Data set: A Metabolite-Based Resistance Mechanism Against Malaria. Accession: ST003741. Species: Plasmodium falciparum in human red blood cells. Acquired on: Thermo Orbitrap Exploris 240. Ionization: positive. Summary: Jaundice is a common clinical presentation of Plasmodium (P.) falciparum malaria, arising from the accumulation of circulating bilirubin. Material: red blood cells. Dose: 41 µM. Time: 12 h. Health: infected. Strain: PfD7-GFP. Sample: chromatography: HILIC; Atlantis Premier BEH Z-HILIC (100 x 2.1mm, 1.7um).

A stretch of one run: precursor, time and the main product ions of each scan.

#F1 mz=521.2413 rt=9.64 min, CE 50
vs (50-100%): 283.0692
m (5-20%): 92.1091, 145.0372, 176.8122

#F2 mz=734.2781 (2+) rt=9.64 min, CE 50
vs (50-100%): 239.1056, 277.0528, 515.1530
m (5-20%): 216.9653, 295.0638, 448.2226, 516.1572, 524.7220, 600.4591

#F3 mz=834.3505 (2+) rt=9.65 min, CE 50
vs (50-100%): 239.1062
w (0-5%): 281.5294, 656.8385, 1126.3362

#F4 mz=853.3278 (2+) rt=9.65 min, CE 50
vs (50-100%): 239.1061, 277.0605
m (5-20%): 185.4835, 295.8881, 515.1556

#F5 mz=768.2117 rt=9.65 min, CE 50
vs (50-100%): 157.1341, 262.0056, 292.0275, 293.0257, 530.1223
s (20-50%): 233.9760, 310.0284, 448.1420
m (5-20%): 303.0350

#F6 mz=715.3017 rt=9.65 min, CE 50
vs (50-100%): 239.1063, 240.1093, 241.1034
s (20-50%): 242.1056
m (5-20%): 131.1187, 132.1220, 222.2578

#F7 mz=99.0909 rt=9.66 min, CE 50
vs (50-100%): 40.3752, 45.4836, 75.3085

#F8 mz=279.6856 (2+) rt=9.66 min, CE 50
vs (50-100%): 69.8687, 79.1648, 84.9053, 101.1309, 171.1643, 173.6965, 183.2923, 228.4337, 279.6873, 286.4547, 299.5489, 406.1460

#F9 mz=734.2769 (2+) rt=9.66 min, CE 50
vs (50-100%): 239.1059, 277.0521, 515.1509
s (20-50%): 516.1539
m (5-20%): 160.9810, 161.6831, 278.0554, 888.0720

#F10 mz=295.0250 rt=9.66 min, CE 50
vs (50-100%): 295.0255
m (5-20%): 143.8395, 181.0016, 286.2057

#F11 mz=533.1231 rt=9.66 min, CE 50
vs (50-100%): 297.0218, 298.0227
s (20-50%): 296.0230
m (5-20%): 92.0223

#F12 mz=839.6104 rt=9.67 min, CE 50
vs (50-100%): 96.6134, 117.6626, 178.9008, 282.9889, 356.9261

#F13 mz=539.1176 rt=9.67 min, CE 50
vs (50-100%): 301.0190
m (5-20%): 128.0946, 239.1055, 270.9729, 299.0048, 301.0584, 492.2307, 539.1180

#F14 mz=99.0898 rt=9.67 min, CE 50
vs (50-100%): 55.4032, 70.7727, 71.5456, 71.8283, 91.3781

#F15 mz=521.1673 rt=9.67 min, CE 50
vs (50-100%): 60.6274, 255.8631, 283.0710

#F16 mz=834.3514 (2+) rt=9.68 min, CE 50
vs (50-100%): 239.1056
m (5-20%): 196.2312, 228.4292, 241.1025, 310.9337, 488.0926, 529.6904, 614.1135, 1090.7850

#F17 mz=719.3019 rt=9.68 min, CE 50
vs (50-100%): 239.1048, 241.1022
s (20-50%): 131.1186, 240.1086, 242.1057
m (5-20%): 139.9345, 417.4007

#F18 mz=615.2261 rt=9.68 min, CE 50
vs (50-100%): 239.1059, 277.0528, 515.1553
s (20-50%): 315.7769

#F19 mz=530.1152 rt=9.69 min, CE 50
vs (50-100%): 157.1339, 264.0038, 293.0245, 295.0246
s (20-50%): 57.0085, 262.0090, 294.0208, 304.1628, 385.3642

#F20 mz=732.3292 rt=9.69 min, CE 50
vs (50-100%): 76.8542, 174.0977, 208.6254, 228.4222, 291.0449, 437.8653

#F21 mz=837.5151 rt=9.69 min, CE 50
vs (50-100%): 122.1138, 240.1077, 373.7068, 625.7463, 627.3104

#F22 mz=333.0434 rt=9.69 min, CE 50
vs (50-100%): 91.0543
s (20-50%): 58.0650, 92.0575, 212.9889

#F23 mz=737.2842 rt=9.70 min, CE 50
vs (50-100%): 261.0878
w (0-5%): 157.1333

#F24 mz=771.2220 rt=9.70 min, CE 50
vs (50-100%): 295.0253
s (20-50%): 533.1237
m (5-20%): 293.0106
w (0-5%): 264.9789, 336.0523

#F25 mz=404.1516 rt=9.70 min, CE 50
vs (50-100%): 239.1057
m (5-20%): 74.0237, 131.1189, 166.0534, 257.0463

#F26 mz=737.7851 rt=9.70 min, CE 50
vs (50-100%): 261.0877
m (5-20%): 262.0907
w (0-5%): 157.1332

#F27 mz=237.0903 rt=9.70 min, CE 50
vs (50-100%): 128.0947
s (20-50%): 97.0757, 192.0574, 237.0910

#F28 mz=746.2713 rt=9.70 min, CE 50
vs (50-100%): 84.6313, 257.1043, 462.6278

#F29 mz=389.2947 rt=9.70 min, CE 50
vs (50-100%): 62.7365, 67.2987, 92.0537, 92.3953, 94.9064

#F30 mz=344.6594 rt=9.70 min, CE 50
vs (50-100%): 61.3639, 81.4050, 98.4519, 129.8859, 228.4231, 260.2915, 314.8931
